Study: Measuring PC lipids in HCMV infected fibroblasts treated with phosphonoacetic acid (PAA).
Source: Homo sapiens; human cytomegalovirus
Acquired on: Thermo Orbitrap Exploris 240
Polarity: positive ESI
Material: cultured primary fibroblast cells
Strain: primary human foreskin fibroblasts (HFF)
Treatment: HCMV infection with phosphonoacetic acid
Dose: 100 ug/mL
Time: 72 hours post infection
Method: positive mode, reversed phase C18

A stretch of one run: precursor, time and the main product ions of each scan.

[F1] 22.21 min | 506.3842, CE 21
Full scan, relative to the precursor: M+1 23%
56.6079, 82; 64.8380, 92; 67.5138, 98; 87.2024, 96; 112.4144, 81; 169.3808, 96; 186.0502, 83; 203.0857, 100; 229.9416, 82; 290.4922, 91

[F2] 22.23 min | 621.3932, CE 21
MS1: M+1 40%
133.0862, 17; 177.1123, 7; 244.2179, 5; 371.2769, 5; 621.3935, 100

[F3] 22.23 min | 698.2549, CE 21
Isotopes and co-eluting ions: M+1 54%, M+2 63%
74.8943, 15; 149.0450, 20; 202.0779, 100; 203.0823, 28; 221.0842, 34; 239.0955, 25; 281.0532, 15; 295.1039, 22; 346.6643, 16; 372.2521, 14; 391.6881, 16; 631.9342, 16; 698.2511, 65

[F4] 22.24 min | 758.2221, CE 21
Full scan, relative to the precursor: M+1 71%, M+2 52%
149.0449, 7; 221.0843, 7; 225.0430, 6; 239.0952, 6; 253.9589, 2; 281.0505, 13; 299.0618, 24; 341.0190, 6; 355.0707, 14; 359.0285, 13; 415.0356, 13; 419.0939, 2; 429.0871, 14; 503.1067, 10; 537.7339, 3; 758.2217, 100

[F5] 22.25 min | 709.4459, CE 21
186.9020, 10; 212.1754, 8; 300.8964, 12; 302.6777, 10; 418.2417, 9; 605.0866, 9; 709.4447, 100

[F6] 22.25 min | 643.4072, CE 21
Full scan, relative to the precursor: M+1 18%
151.1164, 8; 160.1870, 8; 177.1126, 10; 182.0821, 7; 643.4052, 100

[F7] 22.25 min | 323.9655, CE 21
120.0032, 100; 155.0813, 17; 172.1239, 20; 207.1855, 34; 243.9555, 23; 304.7090, 17; 323.9634, 26

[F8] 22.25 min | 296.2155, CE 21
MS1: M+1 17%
90.9767, 4; 125.1073, 21; 207.1855, 40; 212.1915, 1; 296.2154, 100

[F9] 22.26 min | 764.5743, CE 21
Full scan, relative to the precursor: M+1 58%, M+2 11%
102.1277, 100; 244.2183, 5; 379.3965, 6; 764.5745, 42

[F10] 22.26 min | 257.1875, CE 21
170.0128, 2; 195.0131, 4; 213.1788, 2; 214.9485, 2; 257.1875, 100

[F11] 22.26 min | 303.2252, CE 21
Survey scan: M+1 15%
50.0139, 26; 102.1278, 100; 132.9629, 24; 216.0310, 23; 217.9452, 25; 295.1231, 25

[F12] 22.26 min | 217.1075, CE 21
80.9479, 6; 85.0870, 5; 111.0443, 7; 155.0701, 7; 173.0811, 10; 175.0064, 10; 185.1732, 5; 199.1891, 7; 217.1066, 100

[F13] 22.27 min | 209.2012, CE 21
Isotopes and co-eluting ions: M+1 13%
149.0232, 2; 209.2011, 100

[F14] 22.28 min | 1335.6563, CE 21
244.1586, 87; 375.7880, 83; 468.3105, 95; 489.0640, 94; 800.6397, 89; 841.2128, 97; 1049.1952, 100; 1187.8107, 86

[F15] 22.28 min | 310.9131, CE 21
56.0591, 10; 60.0464, 9; 98.1225, 9; 125.1075, 42; 180.1374, 10; 207.1856, 100; 208.1887, 18

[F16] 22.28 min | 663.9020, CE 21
116.0706, 17; 120.0033, 17; 215.9684, 19; 372.6898, 16; 495.2661, 71; 496.2658, 24; 521.1369, 17; 551.3309, 100; 552.3307, 22; 607.3914, 69; 608.3965, 24

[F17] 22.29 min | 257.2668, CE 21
50.0520, 2; 94.0310, 2; 154.9307, 2; 157.0595, 2; 168.1177, 2; 178.8673, 2; 195.0124, 6; 196.0052, 3; 257.2668, 100

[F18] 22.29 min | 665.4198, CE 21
375.7792, 14; 386.2124, 12; 396.9826, 15; 555.0795, 13; 665.4146, 100

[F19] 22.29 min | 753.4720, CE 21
245.2059, 20; 339.7561, 18; 374.2062, 21; 448.9341, 18; 511.7040, 20; 707.5836, 19; 753.4742, 100

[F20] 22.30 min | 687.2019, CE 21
89.0597, 20; 130.0628, 16; 356.9233, 17; 363.6767, 18; 413.8897, 17; 431.0852, 16; 654.3708, 24; 687.1987, 100

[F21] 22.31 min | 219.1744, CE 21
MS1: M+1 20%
60.9318, 4; 200.9149, 4; 219.1744, 100

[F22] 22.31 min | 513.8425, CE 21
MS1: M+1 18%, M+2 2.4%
68.9646, 83; 154.1019, 100; 269.7602, 77; 304.7314, 83; 313.2565, 94; 405.3405, 84

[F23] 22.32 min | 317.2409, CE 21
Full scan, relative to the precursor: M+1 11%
102.1275, 100; 120.0027, 26; 180.8939, 28; 231.8121, 17; 254.9511, 21; 255.8051, 18; 286.8422, 17

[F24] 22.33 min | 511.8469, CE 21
72.9358, 30; 82.9090, 27; 89.0598, 100; 133.0860, 49; 191.7768, 27; 450.7794, 28

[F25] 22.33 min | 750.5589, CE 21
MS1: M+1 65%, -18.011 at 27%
88.1121, 100; 100.0313, 10; 202.0777, 61; 209.9796, 10; 413.2741, 9; 460.7709, 10; 750.5595, 73

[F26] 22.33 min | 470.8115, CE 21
98.9984, 19; 108.0922, 17; 189.9988, 15; 202.0780, 100; 203.0843, 15; 276.8636, 17; 277.2688, 14; 325.3321, 14; 395.7483, 15

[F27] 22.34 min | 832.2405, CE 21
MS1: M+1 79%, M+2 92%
92.0713, 5; 202.0777, 34; 221.0847, 14; 239.0949, 7; 256.2192, 6; 281.0503, 8; 285.0098, 8; 299.0616, 18; 344.9766, 7; 355.0700, 50; 359.0275, 8; 415.0363, 10; 429.0885, 15; 506.5341, 6; 653.6793, 6; 665.2406, 5; 832.2398, 100

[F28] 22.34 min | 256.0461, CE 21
120.0029, 7; 194.0091, 57; 202.0779, 14; 256.0458, 100

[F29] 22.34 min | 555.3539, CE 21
133.0857, 23; 177.1125, 18; 202.0779, 69; 203.0820, 24; 367.2428, 18; 458.5312, 18; 535.2309, 16; 546.8392, 28; 555.3534, 100

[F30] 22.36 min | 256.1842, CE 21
120.0032, 1; 125.1073, 1; 194.0092, 9; 195.0127, 1; 202.0777, 2; 256.1841, 100

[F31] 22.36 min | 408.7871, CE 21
53.6784, 52; 77.6534, 57; 105.8360, 53; 143.8513, 55; 408.7869, 100

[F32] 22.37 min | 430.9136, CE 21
78.0295, 16; 82.1114, 20; 96.0919, 17; 98.9843, 23; 114.0456, 18; 134.0045, 16; 158.9641, 100; 294.8779, 20; 307.6945, 17; 317.7490, 16; 318.7167, 16; 326.0029, 18; 343.0134, 17

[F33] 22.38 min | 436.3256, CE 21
77.0393, 25; 111.9879, 25; 164.9207, 100; 300.8970, 36; 382.8679, 29; 396.8008, 26; 425.7138, 28

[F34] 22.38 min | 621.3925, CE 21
133.0861, 14; 226.2280, 9; 256.8702, 9; 621.3915, 100

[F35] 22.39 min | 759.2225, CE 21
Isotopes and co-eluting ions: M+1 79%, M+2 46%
120.9516, 4; 124.1619, 3; 149.0452, 6; 179.9668, 3; 184.0733, 81; 221.0850, 4; 225.0430, 4; 239.0952, 4; 250.7342, 4; 281.0510, 8; 299.0612, 19; 300.0617, 7; 342.0180, 5; 355.0706, 5; 359.0286, 4; 360.0289, 6; 416.0393, 5; 429.0923, 3; 430.0917, 3; 504.1054, 7; 523.9233, 4; 702.1790, 3; 759.2223, 100

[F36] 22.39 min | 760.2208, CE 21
86.0298, 2; 86.9300, 2; 113.1134, 2; 149.0444, 2; 184.0733, 100; 185.0766, 2; 222.0840, 2; 239.0955, 2; 256.9648, 2; 281.0510, 2; 282.0521, 2; 283.0480, 2; 299.0613, 6; 350.3879, 2; 355.0706, 2; 359.0279, 3; 360.0284, 2; 361.0259, 2; 396.6722, 2; 415.0352, 2; 417.0321, 2; 431.0861, 3; 760.2201, 35

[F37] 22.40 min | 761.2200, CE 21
86.0973, 2; 121.8564, 2; 149.0447, 2; 184.0733, 100; 185.0769, 7; 212.1533, 2; 299.0630, 2; 300.0632, 2; 309.2422, 2; 360.0313, 3; 373.3135, 3; 411.9740, 2; 544.1053, 2; 761.2205, 27

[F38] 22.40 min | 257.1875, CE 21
143.8110, 3; 195.0129, 6; 196.0052, 4; 202.9384, 2; 250.9243, 2; 257.1876, 100

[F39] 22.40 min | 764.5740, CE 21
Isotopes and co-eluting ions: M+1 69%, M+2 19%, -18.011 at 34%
102.1277, 100; 156.0166, 12; 445.8427, 13; 484.6980, 13; 559.8489, 14; 764.5706, 30

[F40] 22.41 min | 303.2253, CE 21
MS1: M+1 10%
77.0134, 31; 79.1104, 29; 102.1278, 100; 213.2592, 30
